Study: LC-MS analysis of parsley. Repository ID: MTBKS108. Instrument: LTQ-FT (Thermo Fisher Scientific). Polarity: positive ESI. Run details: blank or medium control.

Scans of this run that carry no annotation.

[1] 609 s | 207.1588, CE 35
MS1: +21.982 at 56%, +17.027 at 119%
151.0527/9999;
133.0248/5151;
145.0010/3327;
88.9563/1916;
189.0325/844;
160.9913/417;
107.0107/371;
165.8729/294;
191.1866/263

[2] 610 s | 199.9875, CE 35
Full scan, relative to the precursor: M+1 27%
158.9001/9999;
182.9968/724;
182.0124/300;
181.1758/279;
110.9857/256;
97.0398/208

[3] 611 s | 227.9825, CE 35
186.9489/9999;
209.2544/811;
210.1512/712;
211.0594/215

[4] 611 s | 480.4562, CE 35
462.4698/9999;
377.9515/9403;
417.1752/7011;
420.7254/6347;
267.0487/5864;
433.6612/5620;
318.7509/4841;
438.8413/4265;
389.9230/2925;
221.9774/2651;
380.3692/2651;
399.7426/2369

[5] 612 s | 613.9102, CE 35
357.1953/9999;
596.0937/9091;
356.2172/4890;
554.8112/3964;
597.2183/2629;
552.5742/1921

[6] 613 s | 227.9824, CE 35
186.9071/9999;
209.1534/496;
210.0012/450;
191.2071/303

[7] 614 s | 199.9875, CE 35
158.8675/9999;
183.0238/771;
181.9883/721;
82.9656/306;
112.1318/206

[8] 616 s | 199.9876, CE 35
158.8443/9999;
182.9910/890;
182.1050/379;
82.9583/315;
110.9940/303;
176.8359/230;
97.0000/202

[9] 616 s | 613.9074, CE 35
567.4383/9999;
359.1566/6454;
357.4334/6205;
282.2568/6000;
578.7787/3379;
596.0643/3178;
358.3630/1972

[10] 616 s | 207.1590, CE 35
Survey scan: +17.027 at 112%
151.0661/9999;
132.9645/5151;
145.0751/2512;
89.0205/2391;
189.1929/993;
165.1805/425;
161.0434/347;
191.0014/294;
118.9025/224;
166.0185/220

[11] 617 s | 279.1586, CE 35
204.8543/9999;
148.9428/2868;
261.1984/1731;
237.9687/1559;
167.0232/587;
237.1207/388;
221.2339/304;
222.9576/295;
95.0314/280

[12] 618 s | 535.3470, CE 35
519.1990/9999;
281.0961/2968;
267.0683/1127;
517.0079/301;
517.8528/206

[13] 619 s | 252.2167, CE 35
207.1006/9999;
233.8637/2070;
210.9423/2025;
228.9869/643;
206.1576/500;
234.9453/431;
150.8946/400;
196.1053/313;
224.2601/275

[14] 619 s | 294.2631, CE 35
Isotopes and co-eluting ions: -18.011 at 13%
249.1300/9999;
252.9133/587;
275.9363/393

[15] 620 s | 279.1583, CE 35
204.7973/9999;
148.9577/2883;
261.0797/1037;
237.9908/615;
166.9496/598;
222.9114/366;
232.9754/335;
221.2013/265

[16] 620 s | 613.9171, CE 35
597.4161/9999;
281.9810/6918;
420.6751/6440

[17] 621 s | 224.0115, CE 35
182.9099/9999;
207.0555/5444;
208.0226/2411;
153.0020/698;
152.0224/568;
178.0080/392;
206.1339/372;
200.8078/333;
164.8450/250;
209.9789/245;
179.9986/231;
203.8895/225

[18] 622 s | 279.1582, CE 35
204.8600/9999;
148.9996/2494;
261.2144/1215;
238.0403/815;
167.0770/654;
221.1858/466;
233.0144/287;
259.0320/222

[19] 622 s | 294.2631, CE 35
248.9880/9999;
275.9446/466;
252.9655/407

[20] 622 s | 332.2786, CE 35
313.9326/9999;
285.9810/9340;
315.1004/6655;
290.8533/3469;
269.0777/2632;
291.9290/2627;
273.0493/2236;
287.1776/1806;
317.0151/1493;
289.1749/1322;
255.1402/1099;
171.1890/748;
271.9565/660;
230.7955/395

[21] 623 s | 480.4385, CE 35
462.1571/9999;
434.9875/6757;
439.3369/4743;
463.0321/4370;
450.8413/3291;
451.7223/2998;
443.8888/2116;
255.0467/1311

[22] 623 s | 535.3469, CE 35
519.2662/9999;
281.0786/4768;
267.1226/951;
264.9689/618;
517.0308/377;
439.3760/213;
434.8802/207

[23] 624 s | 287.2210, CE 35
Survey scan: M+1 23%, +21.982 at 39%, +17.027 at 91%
269.2816/9999;
174.9879/7392;
224.9536/6469;
213.1989/4309;
240.9308/4204;
187.0238/3283;
203.2575/3115;
199.1260/3091;
222.7570/2912;
125.0108/2849;
184.9788/2367;
245.2254/2021;
162.9233/1670;
242.8806/1632

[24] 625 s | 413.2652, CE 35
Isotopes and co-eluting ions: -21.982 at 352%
301.1917/9999;
170.9489/866;
189.0143/667;
366.8552/331

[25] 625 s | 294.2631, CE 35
249.1166/9999;
275.9671/497;
252.9315/296;
172.8688/269;
277.0009/201

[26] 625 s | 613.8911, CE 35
597.3273/9999;
581.5171/5512;
357.1276/4209;
431.8172/4028;
274.2869/3884;
596.5635/3296;
224.2229/3247;
304.8154/1786

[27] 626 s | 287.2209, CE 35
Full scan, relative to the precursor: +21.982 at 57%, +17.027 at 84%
269.0836/9999;
174.8763/6606;
246.0528/2593;
202.9497/2016;
241.0631/1809;
124.9809/1728;
225.0222/1726;
186.9648/1709;
217.0294/1626;
160.9152/1402;
163.1781/1184;
231.1637/1160;
189.0480/1136;
218.8202/1109

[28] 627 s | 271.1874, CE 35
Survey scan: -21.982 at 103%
253.1234/9999;
225.0938/2281;
202.9429/1703;
134.8783/1294;
229.2214/1160;
146.9848/1045;
187.0654/912;
243.2074/886;
154.9891/779;
141.1814/668;
211.1202/668;
149.0012/652;
109.0319/549;
171.1805/508

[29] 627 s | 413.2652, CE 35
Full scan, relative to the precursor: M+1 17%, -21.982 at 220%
301.1085/9999;
188.9806/1113;
170.9020/648;
395.0446/258

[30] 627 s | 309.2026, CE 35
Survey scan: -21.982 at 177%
290.9602/9999;
251.1486/5307;
262.8564/4577;
273.1078/4453;
221.0923/4336;
267.9140/3252;
110.9916/2204;
237.8520/2081;
109.1060/1423;
175.0335/1420;
116.9799/1393;
198.9772/1238;
250.0723/1146;
169.1256/1027
